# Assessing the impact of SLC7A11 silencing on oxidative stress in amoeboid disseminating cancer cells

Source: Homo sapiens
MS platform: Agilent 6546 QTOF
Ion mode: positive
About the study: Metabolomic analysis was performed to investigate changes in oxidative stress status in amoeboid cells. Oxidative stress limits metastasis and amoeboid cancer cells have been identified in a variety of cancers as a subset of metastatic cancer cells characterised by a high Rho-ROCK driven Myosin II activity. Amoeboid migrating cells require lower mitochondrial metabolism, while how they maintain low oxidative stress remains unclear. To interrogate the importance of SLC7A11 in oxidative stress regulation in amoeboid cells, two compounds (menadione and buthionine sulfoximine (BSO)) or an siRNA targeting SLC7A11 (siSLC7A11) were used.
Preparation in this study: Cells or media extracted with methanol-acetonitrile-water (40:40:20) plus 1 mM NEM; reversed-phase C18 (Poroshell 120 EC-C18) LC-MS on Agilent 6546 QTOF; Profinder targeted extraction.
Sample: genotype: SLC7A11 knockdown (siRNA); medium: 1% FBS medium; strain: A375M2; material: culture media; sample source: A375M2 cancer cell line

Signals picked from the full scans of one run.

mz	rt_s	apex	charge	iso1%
310.075	423	3.4e4	1	18
441.162	423	2.5e4	1	21
757.146	423	2.3e4	1	28
492.047	423	2.1e4	-	-
254.111	423	1.7e4	-	-
852.298	423	1.4e4	-	-
661.994	423	1.2e4	-	-
313.148	423	1.2e4	-	-
470.055	423	1.2e4	-	-
763.162	423	1.1e4	-	-
683.976	423	9.7e3	-	-
108.044	423	9.7e3	-	-
244.127	423	9.1e3	-	-
102.054	423	9.0e3	-	-
523.978	423	8.6e3	-	-
250.102	423	8.4e3	-	-
124.036	423	8.0e3	-	-
174.122	423	7.7e3	-	-
227.131	423	6.7e3	-	-
472.044	423	6.4e3	-	-
425.185	423	6.2e3	-	-
795.091	423	6.0e3	-	-
277.077	424	3.7e4	-	-
587.199	424	3.0e4	1	32
508.013	424	2.3e4	1	22
603.165	424	1.6e4	1	32
220.068	424	1.4e4	-	-
779.125	424	1.3e4	-	-
609.182	424	1.2e4	-	-
514.027	424	9.9e3	-	-
785.142	424	9.8e3	-	-
228.085	424	8.5e3	-	-
152.031	424	8.5e3	-	-
529.994	424	7.2e3	-	-
705.955	424	7.1e3	-	-
266.079	424	6.8e3	-	-
668.010	424	6.5e3	-	-
554.173	425	2.0e4	1	28
576.154	425	1.1e4	-	-
510.147	425	8.2e3	-	-
730.134	425	5.7e3	1	50
574.120	426	3.6e4	1	24
229.116	426	9.3e3	-	-
471.019	426	7.0e3	-	-
158.080	426	6.8e3	-	-
590.087	426	5.7e3	-	-
136.086	427	2.3e4	-	-
164.081	427	2.3e4	-	-
111.054	427	1.6e4	-	-
527.162	427	1.5e4	-	-
325.086	427	1.3e4	-	-
193.105	427	1.0e4	-	-
138.101	427	9.3e3	-	-
263.112	427	8.9e3	-	-
766.047	427	5.6e3	-	-
237.130	428	3.0e4	1	19
168.062	428	2.4e4	-	-
108.055	428	2.2e4	-	-
134.070	428	1.4e4	-	-
423.144	428	1.3e4	-	-
139.049	428	1.3e4	-	-
495.031	428	8.3e3	-	-
207.122	428	8.1e3	-	-
250.147	428	7.8e3	-	-
112.086	428	7.3e3	-	-
135.054	428	6.5e3	-	-
109.075	429	3.9e4	-	-
170.091	429	3.4e4	-	-
401.164	429	2.4e4	1	23
251.148	429	2.3e4	1	15
176.081	429	1.3e4	-	-
146.080	429	1.2e4	-	-
104.070	429	9.8e3	-	-
146.059	429	9.0e3	-	-
178.096	429	8.0e3	-	-
107.059	429	7.9e3	-	-
120.010	430	3.8e4	-	-
769.090	430	2.9e4	1	34
100.021	430	2.8e4	-	-
277.029	430	2.6e4	-	-
731.144	430	2.5e4	-	-
153.064	430	2.3e4	1	16
323.130	430	2.3e4	1	21
284.123	430	1.8e4	-	-
158.959	430	1.8e4	-	-
945.054	430	1.7e4	1	37
217.062	430	1.5e4	-	-
238.117	430	1.4e4	-	-
213.085	430	1.3e4	-	-
929.087	430	1.3e4	1	34
427.179	430	1.1e4	1	30
907.106	430	1.1e4	-	-
755.947	430	1.1e4	-	-
128.015	430	9.5e3	-	-
301.147	430	9.1e3	-	-
141.065	430	7.7e3	-	-
370.071	430	7.0e3	-	-
105.000	430	6.7e3	-	-
617.932	430	6.2e3	-	-
241.029	430	5.9e3	-	-
